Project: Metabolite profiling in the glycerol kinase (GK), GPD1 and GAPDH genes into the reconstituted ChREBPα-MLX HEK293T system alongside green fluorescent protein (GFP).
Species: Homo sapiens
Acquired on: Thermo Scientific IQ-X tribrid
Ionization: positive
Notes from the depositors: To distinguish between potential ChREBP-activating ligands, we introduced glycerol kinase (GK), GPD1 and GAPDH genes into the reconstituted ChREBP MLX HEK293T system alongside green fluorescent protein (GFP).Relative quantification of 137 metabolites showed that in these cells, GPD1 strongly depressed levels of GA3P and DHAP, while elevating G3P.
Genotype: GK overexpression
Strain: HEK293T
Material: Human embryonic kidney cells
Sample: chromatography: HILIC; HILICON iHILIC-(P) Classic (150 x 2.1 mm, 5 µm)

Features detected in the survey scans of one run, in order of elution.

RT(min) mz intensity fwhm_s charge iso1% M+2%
4.03 268.118 3.2e4 15 - - -
4.06 115.087 1.2e5 17 - - -
4.06 325.155 1.0e5 11 - - -
4.06 311.128 6.4e4 9 - - -
4.06 284.331 4.1e4 14 - - -
4.06 345.112 3.3e4 20 - - -
4.08 114.072 1.8e5 14 - - -
4.08 366.153 1.1e5 6 - - -
4.08 279.132 1.0e5 8 - - -
4.08 355.173 8.4e4 8 - - -
4.08 271.075 3.4e4 24 - - -
4.11 126.066 3.5e5 11 1 8 -
4.11 186.076 3.2e5 8 - - -
4.11 274.165 2.0e5 14 1 13 -
4.11 242.114 1.5e5 11 - - -
4.11 207.124 1.4e5 18 1 16 -
4.11 260.124 1.2e5 6 - - -
4.11 250.129 8.3e4 8 - - -
4.11 166.098 8.1e4 18 - - -
4.11 176.128 6.0e4 8 - - -
4.11 206.103 5.6e4 6 - - -
4.11 140.071 4.6e4 8 - - -
4.11 299.044 3.9e4 13 - - -
4.11 232.118 3.6e4 15 - - -
4.11 156.138 3.1e4 15 - - -
4.13 342.170 2.9e5 9 1 15 -
4.13 219.080 5.9e4 16 - - -
4.13 210.076 4.7e4 9 - - -
4.13 566.239 4.4e4 12 - - -
4.16 201.124 4.4e5 10 1 13 -
4.16 241.110 4.4e5 13 - - -
4.16 975.384 2.6e5 7 1 43 38
4.16 242.105 2.5e5 12 - - -
4.16 237.091 2.2e5 10 - - -
4.16 239.088 1.7e5 10 - - -
4.16 455.218 1.6e5 28 1 21 -
4.16 991.358 9.3e4 6 1 60 35
4.16 157.134 7.9e4 16 - - -
4.16 195.113 7.7e4 16 - - -
4.16 129.102 5.7e4 13 - - -
